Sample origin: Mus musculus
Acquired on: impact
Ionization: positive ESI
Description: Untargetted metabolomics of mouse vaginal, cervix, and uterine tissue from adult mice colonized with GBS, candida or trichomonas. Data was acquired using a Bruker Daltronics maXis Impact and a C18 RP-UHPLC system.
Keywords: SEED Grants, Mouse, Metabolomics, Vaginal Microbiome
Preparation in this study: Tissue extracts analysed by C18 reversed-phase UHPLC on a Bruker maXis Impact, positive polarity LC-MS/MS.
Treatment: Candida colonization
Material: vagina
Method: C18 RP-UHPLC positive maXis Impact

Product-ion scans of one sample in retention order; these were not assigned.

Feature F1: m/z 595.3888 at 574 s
peakList = [(595.3929, 100), (252.8694, 17), (226.9497, 15), (158.9623, 13), (184.8844, 9), (320.8574, 9), (184.0715, 8), (265.9606, 6), (90.9754, 5), (129.9849, 5)]

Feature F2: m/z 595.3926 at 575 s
peakList = [(595.3911, 100), (252.8726, 26), (226.9474, 20), (158.9610, 19), (184.8860, 19), (320.8583, 11), (321.8578, 7), (90.9770, 7)]

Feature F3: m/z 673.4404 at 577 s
peakList = [(673.4384, 100), (629.3683, 16), (158.9616, 12), (184.0739, 10), (226.9434, 9), (265.9590, 9), (671.4548, 8), (670.4681, 8), (129.9865, 5), (200.9472, 5), (670.7435, 4)]

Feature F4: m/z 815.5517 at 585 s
peakList = [(815.5505, 100), (184.0702, 59), (207.9954, 28), (812.5169, 8), (629.5433, 7), (226.9477, 7), (605.5449, 7), (627.5261, 6), (185.0721, 5), (628.5360, 5), (606.5537, 4), (813.5242, 4), (158.9617, 4), (120.9627, 3), (341.2949, 3), (216.9222, 3), (208.9931, 2), (813.6016, 2), (164.0037, 2), (86.0992, 2), (267.2674, 2), (607.5540, 2)]

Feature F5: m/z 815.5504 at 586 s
peakList = [(815.5521, 100), (184.0700, 51), (207.9941, 19), (629.5398, 8), (185.0750, 5), (627.5314, 4), (146.9810, 3), (812.5260, 3), (120.9637, 3), (226.9480, 3), (605.5474, 3), (813.5329, 3), (606.5453, 2), (621.4116, 2), (341.3020, 2), (628.5389, 2), (208.9984, 2), (631.5584, 2), (124.9976, 2), (630.5531, 2), (216.9231, 2), (811.6009, 1)]

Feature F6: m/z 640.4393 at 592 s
peakList = [(640.4388, 100), (638.7476, 8), (614.7317, 6), (226.9458, 4), (615.0654, 4), (265.9595, 3), (184.8817, 3)]

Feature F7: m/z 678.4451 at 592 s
peakList = [(678.4446, 100), (675.4142, 24), (676.4186, 12), (200.9467, 10), (675.5052, 7), (640.9390, 6), (675.3475, 6), (641.9544, 5)]

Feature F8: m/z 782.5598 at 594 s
peakList = [(184.0708, 100), (782.5565, 60), (146.9797, 48), (723.4831, 40), (599.4935, 29), (577.5087, 18), (724.4896, 15), (780.8347, 15), (226.9498, 13), (780.5054, 11), (600.4924, 11), (578.5146, 7), (780.1698, 6), (756.5065, 5), (164.0038, 5), (207.9945, 5), (743.4479, 5), (86.0958, 4), (756.8408, 4), (645.4736, 4), (756.1607, 4), (216.9241, 4)]

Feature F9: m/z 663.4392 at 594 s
peakList = [(663.4393, 100), (226.9467, 28), (158.9611, 23), (252.8699, 17), (660.4112, 12), (320.8588, 11), (661.4383, 10), (184.8860, 8), (90.9790, 7), (388.8466, 7), (621.4238, 5)]

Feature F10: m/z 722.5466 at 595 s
peakList = [(722.5456, 100), (184.0698, 25), (226.9469, 15), (216.9198, 7), (265.9584, 4), (663.7755, 4), (719.9939, 4), (352.8029, 3), (719.4724, 3), (720.5881, 3), (158.9582, 3), (243.9329, 2)]

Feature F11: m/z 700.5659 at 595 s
peakList = [(264.2653, 100), (226.9486, 59), (265.2665, 24), (184.0708, 21), (158.9605, 18), (520.5047, 15), (252.2640, 11), (282.2741, 10), (521.5028, 8), (362.9210, 8), (678.7827, 6), (682.5631, 6), (697.4376, 5), (430.9117, 5), (679.1206, 5), (312.2896, 4), (678.4355, 4), (294.9342, 4), (504.4989, 4), (90.9785, 4), (216.9146, 4), (283.2747, 4)]

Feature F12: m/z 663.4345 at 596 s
peakList = [(663.4348, 100), (226.9479, 29), (158.9616, 24), (252.8717, 22), (320.8613, 14), (660.4106, 8), (388.8397, 7), (90.9787, 7), (520.5009, 7), (184.8872, 7), (129.9849, 7), (265.9585, 7), (661.4234, 6), (622.0188, 6)]

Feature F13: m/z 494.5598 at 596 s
peakList = [(494.5595, 100), (158.9616, 12), (184.8842, 7), (90.9756, 6), (226.9480, 5), (492.3021, 3), (270.3090, 2)]

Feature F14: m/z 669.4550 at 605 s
peakList = [(669.4590, 100), (226.9476, 41), (158.9619, 17), (90.9768, 9), (649.0866, 6), (311.2901, 5), (129.9845, 5), (283.2535, 4), (622.0123, 4), (294.9306, 4), (534.3280, 3), (667.9224, 3)]

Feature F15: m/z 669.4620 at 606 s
peakList = [(669.4595, 100), (226.9463, 33), (158.9615, 20), (265.9579, 8), (90.9761, 6), (311.2857, 6), (666.2079, 3), (283.2609, 3), (667.4446, 3)]

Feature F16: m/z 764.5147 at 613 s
peakList = [(623.4962, 100), (624.5010, 45), (184.0709, 30), (226.9483, 16), (625.5009, 12), (761.1636, 11), (760.8244, 8), (131.0832, 8), (239.2341, 7), (761.5032, 7), (313.2675, 7), (158.9613, 6), (354.2773, 6), (216.9177, 6), (385.2675, 4), (120.9654, 4), (145.0985, 4), (761.8344, 3), (105.0698, 3), (282.2734, 3), (91.0552, 3), (201.1605, 3)]

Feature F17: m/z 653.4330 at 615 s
peakList = [(653.4280, 100), (226.9469, 32), (158.9628, 14), (216.9174, 13), (90.9739, 11), (129.9867, 6), (252.8756, 6), (651.4394, 5)]

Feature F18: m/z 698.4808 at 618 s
peakList = [(698.4815, 100), (226.9479, 84), (158.9612, 32), (216.9179, 10), (90.9754, 10), (311.2898, 10), (218.9159, 9), (430.9099, 8), (696.6418, 6), (362.9248, 5), (696.7921, 5)]

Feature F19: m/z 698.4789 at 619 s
peakList = [(698.4815, 100), (226.9482, 45), (158.9605, 11), (311.2920, 6), (362.9165, 5), (90.9754, 4), (695.4751, 4), (218.9184, 3), (312.2932, 3)]

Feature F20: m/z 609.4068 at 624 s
peakList = [(609.4078, 100), (200.9480, 15), (129.9868, 11), (158.9617, 9), (265.9593, 7), (197.9745, 5), (90.9798, 5), (226.9461, 5), (266.9598, 3)]

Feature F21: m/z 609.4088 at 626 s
peakList = [(609.4081, 100), (200.9474, 6), (129.9843, 5), (158.9617, 4), (226.9473, 3), (265.9564, 3)]

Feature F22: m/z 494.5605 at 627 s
peakList = [(494.5602, 100), (90.9770, 15), (158.9627, 11), (226.9489, 9), (129.9847, 3), (184.8868, 3), (270.3091, 2), (242.2795, 2)]

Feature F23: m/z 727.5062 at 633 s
peakList = [(727.5012, 100), (226.9466, 22), (216.9181, 16), (158.9639, 11), (252.8699, 6), (265.9578, 5), (725.5228, 4), (724.5773, 4), (388.8541, 4)]

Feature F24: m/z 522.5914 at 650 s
peakList = [(522.5924, 100), (264.2659, 18), (520.5764, 6), (270.3110, 5), (265.2664, 4), (158.9632, 4), (216.9193, 4), (90.9764, 4), (282.2768, 3), (184.8864, 3), (129.9876, 3), (520.5355, 2), (283.2780, 2), (320.8628, 2), (252.2584, 2)]

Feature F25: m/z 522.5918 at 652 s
peakList = [(522.5919, 100), (264.2651, 21), (282.2770, 7), (265.2679, 7), (216.9194, 5), (252.2657, 4), (520.5746, 4), (184.8871, 4), (158.9636, 3), (270.3146, 3), (129.9886, 3), (252.8721, 3), (253.2709, 2), (320.8640, 2)]

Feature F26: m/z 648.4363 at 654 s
peakList = [(648.4396, 100), (226.9512, 9), (158.9632, 6), (265.9565, 4), (197.9736, 2), (239.9671, 2)]

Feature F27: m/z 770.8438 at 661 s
peakList = [(226.9477, 100), (362.9224, 22), (158.9625, 17), (430.9097, 14), (90.9768, 11), (265.9563, 9), (294.9371, 8), (164.0078, 8), (129.9862, 5), (727.4623, 5), (728.4625, 4), (629.4865, 3), (218.9182, 3), (159.9658, 2)]

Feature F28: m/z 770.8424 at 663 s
peakList = [(226.9480, 100), (362.9197, 25), (158.9628, 19), (265.9590, 15), (430.9102, 13), (294.9381, 8), (164.0073, 7), (727.4682, 6), (90.9775, 5), (227.9530, 4), (728.4685, 4), (629.4810, 4), (120.9647, 3), (197.9703, 3), (363.9306, 3), (194.9991, 3), (129.9843, 2), (498.9000, 2)]

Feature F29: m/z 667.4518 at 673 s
peakList = [(667.4515, 100), (226.9488, 41), (158.9629, 16), (90.9770, 6), (265.9579, 6), (311.2926, 3), (129.9861, 2), (362.9316, 2), (283.2632, 2), (294.9312, 2)]

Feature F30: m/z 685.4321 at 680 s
peakList = [(685.4319, 100), (685.2858, 1), (685.2249, 1)]

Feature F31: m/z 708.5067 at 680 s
peakList = [(551.3257, 100), (607.3874, 92), (663.4510, 84), (495.2607, 78), (608.3907, 42), (664.4553, 39), (552.3317, 24), (496.2640, 20), (226.9490, 19), (439.2013, 15), (265.9578, 11), (665.4579, 11), (609.3915, 10), (158.9641, 9), (497.2715, 7), (440.2079, 5), (236.9835, 5), (687.1402, 5), (663.3372, 4), (607.2984, 4), (90.9751, 4)]

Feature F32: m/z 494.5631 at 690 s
peakList = [(494.5645, 100), (158.9636, 18), (226.9485, 13), (90.9774, 12), (242.2873, 1)]

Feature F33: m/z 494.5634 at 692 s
peakList = [(494.5634, 100), (158.9633, 23), (90.9768, 15), (226.9510, 14), (242.2811, 2)]

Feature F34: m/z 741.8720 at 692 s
peakList = [(226.9491, 100), (265.9599, 76), (401.9369, 23), (158.9630, 23), (129.9865, 20), (362.9262, 17), (197.9738, 15), (738.5128, 13), (599.4961, 12), (600.4976, 11), (469.9166, 9), (313.2719, 8), (333.9463, 7), (294.9411, 7), (200.9528, 6), (739.2596, 5)]

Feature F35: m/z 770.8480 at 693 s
peakList = [(226.9492, 100), (362.9218, 19), (158.9624, 13), (430.9109, 12), (265.9591, 10), (294.9381, 7), (90.9768, 3), (498.8978, 3), (227.9526, 3), (129.9869, 2), (385.2705, 2), (727.4662, 2), (216.9210, 2), (627.5293, 2), (431.9189, 2), (728.4512, 2), (629.4929, 2), (401.9300, 1), (164.0094, 1), (279.2690, 1)]

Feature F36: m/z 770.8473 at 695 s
peakList = [(226.9497, 100), (362.9235, 22), (430.9140, 16), (158.9627, 14), (294.9348, 11), (265.9601, 10), (90.9779, 6), (727.4667, 3), (626.5184, 2), (227.9520, 2), (728.4634, 2), (164.0035, 2), (228.9562, 2), (647.5099, 2), (498.8965, 2), (385.2696, 2), (431.9117, 2), (401.9316, 2)]

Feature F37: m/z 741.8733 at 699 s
peakList = [(265.9605, 100), (226.9496, 75), (158.9624, 24), (129.9885, 23), (599.5018, 14), (401.9371, 12), (686.7986, 12), (197.9746, 10), (200.9465, 9), (90.9778, 8), (739.5132, 7), (600.5142, 7), (266.9599, 7), (336.9225, 6), (227.9545, 5), (430.9099, 5), (469.9217, 5), (687.1508, 5)]

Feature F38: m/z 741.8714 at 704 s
peakList = [(265.9604, 100), (226.9496, 82), (129.9871, 23), (401.9337, 18), (362.9253, 14), (158.9634, 13), (599.4968, 13), (294.9404, 9), (90.9755, 7), (430.9078, 7), (266.9638, 7), (200.9495, 6), (197.9731, 6), (333.9482, 6), (469.9235, 5), (687.1484, 5), (600.5006, 4)]

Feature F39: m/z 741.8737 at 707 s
peakList = [(265.9602, 100), (226.9503, 61), (90.9776, 16), (158.9632, 16), (362.9276, 13), (599.5049, 12), (129.9864, 10), (197.9715, 10), (294.9345, 8), (401.9321, 8), (469.9247, 7), (738.5181, 5), (333.9543, 5), (739.2529, 4)]

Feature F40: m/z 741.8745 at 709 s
peakList = [(265.9613, 100), (226.9496, 92), (158.9641, 17), (129.9870, 15), (401.9373, 14), (362.9208, 12), (197.9748, 11), (469.9237, 10), (599.5001, 10), (90.9769, 7), (721.5004, 6), (294.9384, 6), (200.9504, 5), (304.9692, 5), (333.9494, 5), (720.8202, 4)]

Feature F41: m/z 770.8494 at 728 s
peakList = [(226.9509, 100), (727.4666, 21), (362.9226, 19), (430.9121, 16), (385.2731, 14), (158.9635, 14), (164.0068, 11), (626.5251, 8), (184.0730, 8), (629.4925, 7), (728.4703, 7), (120.9659, 7), (768.5863, 5), (294.9399, 5), (195.0031, 5), (498.9029, 4), (627.5221, 4), (340.2887, 4), (487.2241, 3), (630.4830, 3), (607.5110, 3), (265.9611, 3)]

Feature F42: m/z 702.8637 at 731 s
peakList = [(226.9506, 100), (158.9633, 22), (362.9256, 17), (430.9119, 10), (294.9377, 5), (90.9776, 5), (227.9549, 4), (228.9548, 1), (363.9286, 1)]

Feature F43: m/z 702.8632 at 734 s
peakList = [(226.9512, 100), (158.9646, 29), (362.9229, 12), (288.9197, 9), (184.0731, 8), (90.9793, 7), (227.9552, 5), (216.9229, 4), (430.9137, 3), (350.8912, 3), (306.8938, 3), (228.9551, 3)]
